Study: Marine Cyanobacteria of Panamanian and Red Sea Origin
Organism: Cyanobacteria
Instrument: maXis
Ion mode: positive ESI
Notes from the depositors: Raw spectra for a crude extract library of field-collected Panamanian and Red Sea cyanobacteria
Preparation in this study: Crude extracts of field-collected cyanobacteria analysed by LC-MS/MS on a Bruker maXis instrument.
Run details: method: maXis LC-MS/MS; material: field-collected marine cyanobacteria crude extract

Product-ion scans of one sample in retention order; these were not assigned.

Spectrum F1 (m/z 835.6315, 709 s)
(441.297 100)
(442.299 35)
(419.331 26)
(417.315 24)
(413.270 15)
(443.299 13)
(833.574 12)
(415.294 11)
(416.299 11)
(414.265 10)
(418.316 9)
(421.333 7)
(815.584 7)
(185.092 7)
(371.328 7)
(420.338 6)
(450.341 6)
(831.510 6)

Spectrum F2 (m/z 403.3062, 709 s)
(403.301 100)
(109.097 18)
(401.283 11)
(189.075 10)
(401.359 10)
(231.120 10)
(175.062 9)
(355.335 9)
(163.056 8)
(351.281 8)
(123.115 7)
(161.046 7)
(273.259 7)
(357.319 7)
(290.107 7)
(121.101 7)
(217.105 7)
(259.238 7)

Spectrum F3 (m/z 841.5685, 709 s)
(841.564 100)
(441.298 63)
(419.338 33)
(442.305 20)
(420.335 16)
(393.308 14)
(427.302 14)
(421.346 13)
(823.542 12)
(396.337 10)
(422.358 9)
(486.357 9)
(461.368 9)
(455.346 8)
(379.312 8)
(426.393 7)
(405.318 7)
(813.563 7)

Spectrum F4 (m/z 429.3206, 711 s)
(429.316 100)
(427.303 40)
(427.395 29)
(427.255 18)
(149.024 18)
(191.090 15)
(371.340 15)
(389.290 14)
(409.297 13)
(412.319 13)
(391.303 13)
(163.058 12)
(133.068 12)
(185.130 10)
(147.061 10)
(255.219 10)
(105.072 9)
(271.246 9)

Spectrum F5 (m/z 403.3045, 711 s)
(403.303 100)
(177.075 23)
(107.086 17)
(401.363 16)
(149.131 15)
(355.339 15)
(95.082 14)
(191.089 14)
(123.112 14)
(133.101 14)
(273.251 13)
(357.323 13)
(383.347 11)
(109.101 10)
(331.234 10)
(191.065 10)
(203.185 10)
(215.089 10)

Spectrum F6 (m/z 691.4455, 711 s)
(691.438 100)
(251.092 47)
(688.476 32)
(689.469 27)
(689.513 21)
(146.121 12)
(205.087 11)
(187.070 11)
(233.085 10)
(325.164 10)
(445.251 9)
(520.291 9)
(519.296 9)
(223.101 8)
(415.132 8)
(338.213 8)
(115.089 8)
(264.106 8)

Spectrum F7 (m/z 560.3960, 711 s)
(560.391 100)
(558.450 16)
(557.414 14)
(557.473 13)
(558.417 13)
(159.118 11)
(109.101 10)
(149.131 9)
(522.389 9)
(250.068 7)
(539.354 7)
(549.675 7)
(427.208 7)
(149.041 7)
(48.053 7)
(215.182 7)
(197.136 6)
(423.371 6)

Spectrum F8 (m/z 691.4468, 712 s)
(691.439 100)
(251.090 43)
(205.084 18)
(519.290 16)
(269.104 15)
(689.506 15)
(688.471 13)
(579.314 13)
(133.100 12)
(223.097 12)
(631.413 10)
(234.078 10)
(688.618 10)
(207.099 9)
(206.087 9)
(688.564 9)
(252.090 9)
(688.255 8)

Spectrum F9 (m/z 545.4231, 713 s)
(545.418 100)
(419.276 5)
(543.382 3)
(210.187 3)
(420.279 3)
(293.136 3)
(543.462 2)
(124.085 2)
(112.049 2)
(333.166 2)
(142.061 2)
(171.062 2)
(294.140 2)
(295.221 1)
(109.102 1)
(227.212 1)
(175.070 1)
(165.091 1)

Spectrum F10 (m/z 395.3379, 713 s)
(395.333 100)
(393.317 58)
(109.100 5)
(95.085 5)
(135.115 5)
(133.102 5)
(393.212 4)
(343.333 4)
(123.119 4)
(119.087 3)
(159.115 3)
(149.133 3)
(233.220 3)
(235.244 3)
(147.113 3)
(205.194 3)
(247.234 2)
(378.379 2)

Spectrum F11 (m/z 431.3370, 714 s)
(431.332 100)
(429.318 88)
(147.116 21)
(149.023 20)
(391.302 17)
(131.086 13)
(201.167 13)
(428.304 12)
(413.326 12)
(384.336 11)
(95.090 10)
(383.334 10)
(229.201 9)
(174.047 9)
(317.165 9)
(149.097 8)
(373.382 8)
(189.124 8)

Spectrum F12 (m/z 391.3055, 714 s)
(391.301 100)
(149.023 34)
(123.114 12)
(388.350 12)
(119.087 11)
(121.106 11)
(109.101 11)
(343.342 10)
(161.132 9)
(388.269 8)
(95.091 8)
(162.047 8)
(115.055 8)
(163.055 8)
(167.028 8)
(269.756 8)
(389.361 8)
(225.074 8)

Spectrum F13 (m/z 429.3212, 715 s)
(429.319 100)
(427.303 46)
(427.394 31)
(149.026 23)
(391.311 22)
(385.346 17)
(257.142 16)
(427.223 16)
(393.318 15)
(161.044 15)
(413.378 15)
(426.368 14)
(125.093 11)
(156.867 11)
(163.072 10)
(381.357 10)
(121.100 9)
(135.118 9)

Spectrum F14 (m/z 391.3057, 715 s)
(391.302 100)
(149.024 50)
(133.103 17)
(177.074 12)
(389.368 12)
(167.028 12)
(109.101 11)
(135.028 11)
(163.056 11)
(149.129 10)
(177.162 9)
(105.068 9)
(262.260 9)
(123.117 9)
(203.179 9)
(151.154 9)
(358.120 9)
(343.336 8)

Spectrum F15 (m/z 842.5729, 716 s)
(842.564 100)
(441.299 70)
(442.303 32)
(393.315 29)
(421.351 28)
(407.335 25)
(403.313 21)
(456.311 20)
(429.385 18)
(457.343 18)
(463.402 18)
(419.333 17)
(431.330 17)
(381.320 17)
(409.331 17)
(395.325 15)
(371.333 15)
(425.269 15)

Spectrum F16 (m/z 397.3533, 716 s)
(397.350 100)
(395.334 77)
(109.100 14)
(95.086 7)
(105.035 5)
(136.121 5)
(121.100 5)
(123.117 4)
(135.116 4)
(111.113 4)
(394.325 4)
(97.101 4)
(151.150 4)
(166.160 3)
(205.192 3)
(133.103 3)
(163.147 3)
(149.129 3)

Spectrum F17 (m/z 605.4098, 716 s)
(605.402 100)
(603.425 24)
(603.450 20)
(505.292 18)
(603.499 17)
(602.497 13)
(269.113 12)
(589.381 10)
(146.119 10)
(197.082 9)
(393.163 9)
(602.382 8)
(561.305 8)
(603.562 8)
(589.504 7)
(301.207 7)
(493.277 6)
(506.289 6)

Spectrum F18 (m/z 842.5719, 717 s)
(842.562 100)
(441.298 92)
(421.344 34)
(442.301 34)
(405.322 27)
(429.320 26)
(457.320 25)
(419.330 25)
(420.334 24)
(407.330 22)
(473.374 22)
(433.355 20)
(371.335 19)
(423.333 18)
(408.344 18)
(626.348 18)
(827.495 18)
(445.339 18)

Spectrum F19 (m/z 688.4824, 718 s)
(688.476 100)
(251.091 72)
(269.104 37)
(686.558 25)
(685.439 24)
(516.330 21)
(517.330 18)
(252.090 18)
(632.425 17)
(519.299 16)
(631.416 16)
(686.456 16)
(309.150 16)
(319.206 15)
(205.084 14)
(262.140 14)
(234.153 13)
(325.166 12)

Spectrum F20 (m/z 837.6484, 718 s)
(441.299 100)
(419.329 57)
(455.314 29)
(431.334 21)
(443.307 20)
(421.354 20)
(417.317 19)
(442.302 19)
(445.347 19)
(420.334 18)
(443.333 18)
(835.594 14)
(456.323 13)
(407.335 12)
(837.656 12)
(406.318 11)
(418.324 10)
(371.334 10)

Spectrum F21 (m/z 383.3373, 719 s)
(383.335 100)
(381.319 43)
(109.100 10)
(123.116 6)
(95.084 4)
(93.066 4)
(137.131 4)
(133.100 3)
(177.170 3)
(112.118 3)
(175.115 3)
(149.134 3)
(331.335 3)
(163.149 3)
(101.045 2)
(122.102 2)
(170.040 2)
(97.100 2)

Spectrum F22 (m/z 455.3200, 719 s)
(455.316 100)
(453.409 27)
(417.317 17)
(453.312 14)
(415.302 13)
(357.318 7)
(416.309 5)
(175.020 5)
(439.354 5)
(299.136 4)
(198.226 4)
(418.319 4)
(433.306 4)
(414.751 4)
(101.060 4)
(437.302 4)
(153.074 4)
(413.267 4)

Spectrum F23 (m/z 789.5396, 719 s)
(789.531 100)
(395.335 13)
(405.317 7)
(407.338 7)
(371.332 6)
(421.348 5)
(422.353 5)
(419.331 5)
(393.314 5)
(397.350 5)
(567.297 4)
(417.316 4)
(383.346 4)
(432.331 4)
(787.513 4)
(418.323 4)
(431.331 3)
(372.327 3)

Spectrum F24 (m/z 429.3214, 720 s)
(429.317 100)
(427.301 50)
(149.024 38)
(427.397 18)
(391.292 13)
(133.098 11)
(351.315 10)
(135.114 8)
(64.907 8)
(385.344 7)
(124.121 7)
(175.148 7)
(286.181 6)
(167.031 6)
(281.064 6)
(195.081 6)
(171.117 6)
(141.163 6)

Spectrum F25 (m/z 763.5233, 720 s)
(763.515 100)
(371.336 20)
(383.331 18)
(407.327 14)
(393.317 14)
(395.340 13)
(394.334 12)
(397.352 10)
(405.320 9)
(761.475 9)
(372.330 8)
(408.328 8)
(467.276 7)
(396.331 7)
(391.305 6)
(684.412 6)
(761.028 6)
(761.520 6)

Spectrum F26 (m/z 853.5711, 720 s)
(853.563 100)
(581.314 88)
(441.298 44)
(580.304 35)
(455.314 34)
(582.316 34)
(419.334 22)
(419.365 14)
(851.571 14)
(456.314 11)
(442.308 11)
(417.324 11)
(851.655 11)
(453.304 10)
(457.306 10)
(487.395 9)
(583.318 9)
(369.320 8)

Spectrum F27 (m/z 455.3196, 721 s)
(455.315 100)
(417.315 21)
(453.321 16)
(453.412 14)
(415.299 9)
(203.089 8)
(201.070 6)
(159.115 6)
(361.391 5)
(357.318 5)
(329.176 5)
(201.160 5)
(109.099 5)
(435.405 5)
(416.309 4)
(343.305 4)
(167.089 4)
(119.084 4)

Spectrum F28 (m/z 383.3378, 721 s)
(383.334 100)
(381.319 37)
(95.087 4)
(331.344 3)
(109.100 3)
(151.147 3)
(119.057 2)
(343.666 2)
(329.861 2)
(289.291 2)
(123.119 2)
(157.100 2)
(111.118 2)
(135.114 2)
(363.315 2)
(137.130 2)
(380.384 1)

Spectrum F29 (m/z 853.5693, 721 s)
(853.564 100)
(581.312 85)
(580.307 46)
(582.318 44)
(441.298 19)
(419.330 16)
(455.316 13)
(583.321 12)
(456.322 9)
(851.592 9)
(421.352 8)
(851.538 8)
(427.303 8)
(420.338 7)
(405.331 7)
(851.669 7)
(431.332 6)
(507.259 6)

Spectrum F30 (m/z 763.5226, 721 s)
(763.515 100)
(397.344 7)
(735.519 5)
(383.336 5)
(381.319 4)
(393.317 4)
(371.334 4)
(759.554 4)
(393.281 3)
(391.297 3)
(409.352 3)
(761.499 3)
(123.117 3)
(761.583 3)
(265.161 3)
(394.330 3)
(369.322 2)
(468.283 2)
